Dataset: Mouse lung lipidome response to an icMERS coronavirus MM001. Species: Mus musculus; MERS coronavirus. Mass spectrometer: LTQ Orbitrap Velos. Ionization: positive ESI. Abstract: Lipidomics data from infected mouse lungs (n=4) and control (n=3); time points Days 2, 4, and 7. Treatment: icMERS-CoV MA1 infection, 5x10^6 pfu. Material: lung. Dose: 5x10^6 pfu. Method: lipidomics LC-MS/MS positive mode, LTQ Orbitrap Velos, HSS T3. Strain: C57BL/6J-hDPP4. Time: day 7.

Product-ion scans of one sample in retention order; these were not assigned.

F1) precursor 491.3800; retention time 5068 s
#Product m/z, Abund
95.086, 64
97.101, 41
109.101, 88
114.856, 41
130.044, 42
175.111, 45
179.026, 71
195.099, 42
197.079, 45
232.940, 39
240.159, 39
265.742, 44
354.257, 48
417.215, 100

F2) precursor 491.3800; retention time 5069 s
#Product m/z, Abund
403.424, 20
417.281, 11
429.496, 7
431.423, 40
432.443, 11
433.316, 43
435.389, 8
445.160, 8
447.382, 8
455.468, 12
456.378, 6
473.389, 100
474.397, 31
483.120, 9

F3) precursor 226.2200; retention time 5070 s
#Product m/z, Abund
94.048, 13
153.174, 11
166.187, 100
167.130, 17
168.184, 5
180.167, 11
181.089, 10
184.072, 15
185.081, 13
193.220, 7
197.123, 6
198.192, 6
208.156, 81
209.193, 19

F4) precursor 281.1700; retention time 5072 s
#Product m/z, Abund
149.041, 8
150.027, 14
151.032, 12
167.158, 3
197.120, 2
205.110, 23
206.129, 51
207.130, 100
208.046, 4
221.245, 9
239.273, 5
253.105, 2
263.248, 40
264.276, 10

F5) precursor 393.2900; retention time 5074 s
#Product m/z, Abund
71.063, 13
113.154, 36
149.047, 49
150.037, 45
151.042, 22
263.291, 13
279.267, 11
280.215, 43
281.231, 79
333.311, 31
335.286, 27
358.322, 11
375.338, 100
376.380, 54

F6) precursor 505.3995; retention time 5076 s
#Product m/z, Abund
249.126, 5
407.471, 6
429.312, 5
445.293, 11
446.204, 7
447.289, 15
462.269, 11
463.303, 6
469.491, 8
487.428, 66
488.411, 24
489.265, 7
497.215, 17
505.402, 100

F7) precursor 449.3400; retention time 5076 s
#Product m/z, Abund
143.065, 27
149.095, 13
289.107, 23
290.131, 89
291.302, 99
307.213, 13
308.330, 24
309.280, 28
350.729, 13
389.433, 57
390.416, 12
391.240, 21
431.454, 100
432.505, 48

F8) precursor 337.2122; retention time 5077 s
#Product m/z, Abund
179.105, 21
237.246, 6
238.262, 4
263.246, 8
277.237, 61
278.221, 7
279.247, 21
281.291, 7
291.323, 11
295.200, 20
296.236, 6
319.321, 100
320.264, 15
321.169, 6

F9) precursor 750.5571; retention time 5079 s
#Product m/z, Abund
364.401, 52
365.432, 8
390.307, 69
609.820, 11
626.810, 47
652.682, 27
663.716, 18
690.613, 12
691.430, 9
692.732, 9
707.624, 16
714.457, 7
732.640, 100
733.762, 42

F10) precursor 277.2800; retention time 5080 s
#Product m/z, Abund
132.138, 46
146.154, 100
221.117, 4

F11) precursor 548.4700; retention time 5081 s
#Product m/z, Abund
97.101, 21
111.097, 17
264.268, 100
272.182, 16
282.284, 21
306.143, 27
308.241, 16
312.241, 16
319.061, 17
330.207, 15
339.127, 18
460.319, 17
476.960, 17
530.530, 79

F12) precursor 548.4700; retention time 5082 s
#Product m/z, Abund
306.283, 9
418.273, 6
461.294, 11
475.536, 15
487.708, 6
488.462, 20
489.404, 25
490.508, 21
491.388, 8
502.582, 8
513.435, 8
530.570, 100
531.467, 57
532.481, 8

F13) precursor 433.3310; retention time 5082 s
#Product m/z, Abund
98.984, 100
149.023, 17
154.121, 4
155.123, 3
208.953, 12
210.950, 16

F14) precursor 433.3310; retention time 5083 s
#Product m/z, Abund
99.103, 16
127.076, 55
141.116, 65
148.991, 18
154.102, 16
275.097, 100
289.127, 99
293.217, 24
307.212, 23
320.954, 76
322.964, 52
373.184, 14
415.364, 52
416.281, 21

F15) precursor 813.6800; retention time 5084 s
#Product m/z, Abund
184.042, 100
628.599, 3
728.659, 4
753.775, 4
754.812, 4
755.621, 3
795.779, 32
796.718, 4

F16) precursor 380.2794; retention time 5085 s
#Product m/z, Abund
262.171, 7
293.178, 14
295.164, 8
320.043, 31
321.202, 38
322.136, 22
323.211, 11
334.216, 8
336.131, 10
344.243, 10
345.364, 11
352.422, 7
362.299, 100
363.315, 59

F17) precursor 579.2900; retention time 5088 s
#Product m/z, Abund
123.124, 3
137.130, 2
239.293, 8
267.272, 8
301.155, 100
467.253, 3
475.425, 2
491.414, 3
519.196, 13
521.352, 8
560.673, 9
561.580, 20
562.546, 13
571.095, 5

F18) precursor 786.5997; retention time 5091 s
#Product m/z, Abund
184.104, 100
185.067, 5
505.366, 2
645.669, 4
725.646, 3
726.717, 13
727.708, 14
728.741, 8
743.609, 11
744.520, 4
751.437, 11
768.105, 10
768.881, 26
769.965, 8

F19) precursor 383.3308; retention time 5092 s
#Product m/z, Abund
213.093, 10
281.278, 9
295.308, 15
323.305, 43
324.199, 12
325.342, 31
326.158, 8
327.184, 75
328.244, 17
337.239, 8
341.392, 8
355.307, 11
365.398, 100
366.349, 39

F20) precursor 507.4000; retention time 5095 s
#Product m/z, Abund
255.244, 7
319.377, 5
419.418, 8
433.430, 8
445.493, 8
447.370, 26
448.422, 12
449.332, 30
463.394, 8
471.433, 12
477.408, 10
479.510, 6
489.479, 100
490.489, 19

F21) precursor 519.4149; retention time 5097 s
#Product m/z, Abund
255.245, 6
281.326, 6
387.404, 5
445.368, 9
457.522, 6
459.292, 21
460.527, 13
461.410, 18
462.341, 5
483.520, 8
484.561, 6
501.516, 100
502.431, 24
503.325, 6

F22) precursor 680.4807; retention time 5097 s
#Product m/z, Abund
106.928, 16
123.117, 18
133.085, 23
164.103, 16
248.902, 16
286.883, 16
496.256, 14
512.266, 21
532.167, 15
549.314, 16
550.317, 91
606.378, 100
662.445, 30
662.682, 35

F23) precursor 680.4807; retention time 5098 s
#Product m/z, Abund
606.522, 6
608.620, 5
620.050, 6
620.673, 14
621.466, 6
622.682, 13
623.868, 10
624.509, 26
636.739, 7
644.824, 6
645.724, 9
661.726, 9
662.674, 100
663.620, 69

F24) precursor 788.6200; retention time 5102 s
#Product m/z, Abund
184.004, 100
184.994, 9
603.664, 8
647.663, 6
726.923, 3
728.683, 9
729.663, 7
730.633, 6
744.920, 3
745.701, 4
753.774, 3
769.960, 5
770.812, 29
771.717, 14

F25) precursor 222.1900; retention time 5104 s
#Product m/z, Abund
113.152, 16
142.095, 10
162.171, 100
163.131, 45
164.148, 41
165.168, 8
166.123, 44
178.195, 35
180.127, 75
181.173, 47
182.056, 22
195.124, 14
205.146, 51
207.147, 15

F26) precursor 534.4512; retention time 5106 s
#Product m/z, Abund
139.123, 77
260.155, 95
296.332, 100
336.666, 75

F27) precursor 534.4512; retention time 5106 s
#Product m/z, Abund
255.004, 6
403.360, 7
447.451, 15
449.384, 8
461.447, 5
471.317, 10
474.018, 7
474.956, 23
476.366, 31
477.189, 12
491.335, 5
499.413, 6
516.511, 100
517.573, 51

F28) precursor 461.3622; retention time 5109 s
#Product m/z, Abund
141.108, 73
149.018, 9
155.136, 52
255.173, 5
289.115, 100
303.105, 80
307.276, 40
321.208, 31
329.275, 4
387.246, 7
401.279, 13
403.345, 17
443.476, 26
444.344, 9

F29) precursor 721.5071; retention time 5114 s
#Product m/z, Abund
146.982, 3
184.073, 100
185.077, 9
469.190, 3
595.339, 3
623.506, 2

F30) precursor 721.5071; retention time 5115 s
#Product m/z, Abund
184.057, 39
533.539, 16
595.479, 42
597.619, 31
606.718, 19
623.743, 37
633.571, 12
637.128, 12
661.619, 70
662.477, 17
663.515, 28
702.993, 55
703.817, 100
704.680, 28

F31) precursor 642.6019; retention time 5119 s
#Product m/z, Abund
97.101, 5
116.130, 4
157.203, 7
219.948, 5
255.232, 11
263.953, 5
280.839, 5
358.021, 6
367.914, 5
368.692, 6
525.577, 18
546.309, 6
569.339, 5
642.594, 100

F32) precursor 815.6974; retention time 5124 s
#Product m/z, Abund
184.001, 100
184.928, 5
559.600, 2
755.728, 4
756.778, 2
757.736, 4
797.792, 32

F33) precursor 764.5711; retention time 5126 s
#Product m/z, Abund
184.183, 15
491.546, 6
493.654, 8
603.692, 8
623.673, 100
640.848, 16
679.781, 8
704.721, 16
705.700, 11
706.708, 7
729.866, 6
746.106, 7
746.863, 48
747.793, 42

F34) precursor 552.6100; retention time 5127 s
#Product m/z, Abund
492.422, 21
493.434, 13
495.373, 12
496.415, 66
534.667, 100
535.648, 93

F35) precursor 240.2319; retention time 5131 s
#Product m/z, Abund
100.131, 29
136.044, 10
168.209, 6
169.199, 10
180.162, 100
181.045, 56
182.030, 44
183.104, 8
194.185, 11
198.144, 12
205.240, 6
208.120, 5
222.145, 72
223.232, 23

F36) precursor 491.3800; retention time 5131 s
#Product m/z, Abund
109.012, 49
121.101, 47
123.080, 51
125.131, 44
155.108, 39
174.163, 48
179.028, 100
179.158, 42
233.279, 41
255.121, 48
259.240, 42
303.187, 42
362.185, 45
423.510, 54

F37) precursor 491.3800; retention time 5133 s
#Product m/z, Abund
403.447, 6
417.372, 9
430.651, 5
431.337, 31
432.330, 6
433.278, 20
435.303, 11
445.399, 6
448.244, 6
456.486, 6
473.437, 100
474.487, 29
475.382, 5
483.375, 10

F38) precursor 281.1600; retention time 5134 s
#Product m/z, Abund
149.107, 8
150.090, 11
151.012, 14
169.182, 4
205.155, 27
206.190, 46
207.134, 100
221.184, 12
223.216, 4
235.293, 6
239.206, 7
245.193, 8
263.237, 49
264.262, 10

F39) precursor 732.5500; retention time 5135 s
#Product m/z, Abund
184.079, 100
184.953, 6
634.694, 2
647.572, 13
671.819, 2
672.652, 7
673.583, 3
674.516, 5
713.843, 8
714.825, 18
715.656, 19

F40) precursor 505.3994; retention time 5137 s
#Product m/z, Abund
192.993, 20
249.291, 12
363.315, 15
387.258, 12
399.257, 13
421.375, 17
445.302, 43
446.747, 21
447.495, 26
459.503, 15
461.346, 13
487.491, 100
488.451, 50
497.018, 46

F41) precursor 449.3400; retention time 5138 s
#Product m/z, Abund
141.122, 86
142.173, 27
289.099, 37
290.251, 100
291.246, 68
309.365, 17
361.405, 9
389.418, 26
391.375, 19
392.311, 9
403.417, 8
405.384, 8
431.413, 56
432.372, 29

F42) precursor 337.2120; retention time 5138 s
#Product m/z, Abund
179.129, 12
182.231, 4
183.216, 9
199.198, 4
232.185, 5
259.272, 4
277.289, 72
279.202, 22
292.182, 4
293.354, 10
294.308, 4
302.346, 4
319.340, 100
320.356, 13

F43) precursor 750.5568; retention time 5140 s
#Product m/z, Abund
361.365, 32
364.401, 46
387.274, 34
390.360, 50
609.663, 23
626.825, 95
652.730, 33
663.416, 36
690.511, 19
692.667, 20
706.888, 10
731.968, 30
732.790, 100
733.762, 53

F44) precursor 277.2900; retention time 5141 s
#Product m/z, Abund
132.138, 44
146.154, 100
221.117, 4

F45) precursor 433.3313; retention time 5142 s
#Product m/z, Abund
98.984, 100
149.023, 17
154.120, 6
155.123, 2
208.953, 13
210.950, 21

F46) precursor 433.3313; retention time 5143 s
#Product m/z, Abund
85.114, 40
99.089, 20
127.087, 63
141.132, 69
149.051, 20
275.151, 100
289.142, 95
293.230, 30
307.207, 26
321.000, 85
323.010, 67
375.248, 18
415.332, 54
416.288, 32

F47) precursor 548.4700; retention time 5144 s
#Product m/z, Abund
264.319, 14
306.266, 15
460.511, 10
461.463, 7
475.552, 9
488.332, 21
489.308, 28
490.455, 20
491.432, 9
502.692, 10
512.964, 12
530.573, 100
531.569, 77
532.367, 7

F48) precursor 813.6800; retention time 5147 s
#Product m/z, Abund
184.050, 100
184.842, 5
628.666, 4
728.746, 5
752.079, 2
753.793, 3
754.734, 4
755.738, 4
795.814, 33
796.805, 4

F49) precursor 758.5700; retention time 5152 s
#Product m/z, Abund
184.083, 100
281.107, 31
282.137, 3
341.099, 6
355.196, 4
429.210, 14
503.227, 32
504.225, 5
698.852, 11
699.652, 26
700.606, 5
740.036, 6
740.813, 17
741.629, 6

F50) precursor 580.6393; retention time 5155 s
#Product m/z, Abund
301.307, 26
302.204, 17
520.496, 15
521.421, 11
522.438, 8
545.521, 9
562.652, 80
563.635, 100
571.636, 8

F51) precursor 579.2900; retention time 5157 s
#Product m/z, Abund
239.204, 13
249.263, 3
267.253, 9
301.151, 100
503.387, 3
505.500, 3
518.573, 4
519.435, 8
520.582, 4
521.502, 6
560.610, 11
561.557, 23
562.496, 6
571.140, 5

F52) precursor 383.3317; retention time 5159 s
#Product m/z, Abund
295.258, 13
301.252, 16
309.245, 7
323.224, 36
324.232, 9
325.235, 18
327.095, 57
328.068, 11
337.394, 9
339.281, 8
341.310, 7
347.431, 12
365.304, 100
366.299, 21

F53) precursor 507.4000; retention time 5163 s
#Product m/z, Abund
95.086, 66
97.101, 54
108.970, 30
109.101, 72
119.085, 30
123.080, 33
123.116, 48
159.116, 36
184.073, 40
223.805, 30
243.017, 100
271.050, 43
287.116, 35
371.165, 39

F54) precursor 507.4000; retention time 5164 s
#Product m/z, Abund
225.134, 6
253.270, 7
371.334, 7
379.406, 6
405.298, 7
419.443, 12
445.533, 10
447.336, 33
448.343, 21
449.324, 20
471.551, 11
489.515, 100
490.447, 28
499.255, 6

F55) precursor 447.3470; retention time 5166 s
#Product m/z, Abund
99.137, 17
141.137, 73
149.090, 4
289.188, 100
307.281, 29

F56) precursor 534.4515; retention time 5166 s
#Product m/z, Abund
106.986, 49
139.921, 59
197.908, 48
229.978, 47
288.908, 100
333.358, 57
512.485, 52

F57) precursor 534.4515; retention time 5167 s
#Product m/z, Abund
255.222, 13
296.293, 11
403.283, 11
447.464, 33
452.692, 9
461.386, 11
474.361, 33
475.312, 20
476.419, 32
477.416, 9
491.340, 11
499.314, 9
516.478, 100
517.486, 77

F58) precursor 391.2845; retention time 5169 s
#Product m/z, Abund
71.098, 15
113.132, 39
149.065, 100
167.041, 17
261.072, 20
278.039, 2
279.180, 99
373.373, 2

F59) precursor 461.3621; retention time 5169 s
#Product m/z, Abund
103.117, 3
149.023, 100
172.105, 2
179.027, 5
195.100, 3
230.031, 3
230.073, 3
248.279, 2
255.121, 11
269.136, 4
337.291, 2
355.801, 3
461.356, 5

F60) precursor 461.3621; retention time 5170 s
#Product m/z, Abund
83.104, 7
99.098, 32
141.068, 72
149.010, 6
155.135, 55
255.134, 5
289.141, 100
303.144, 83
307.258, 37
321.305, 27
401.301, 13
403.281, 16
443.339, 22
444.371, 9
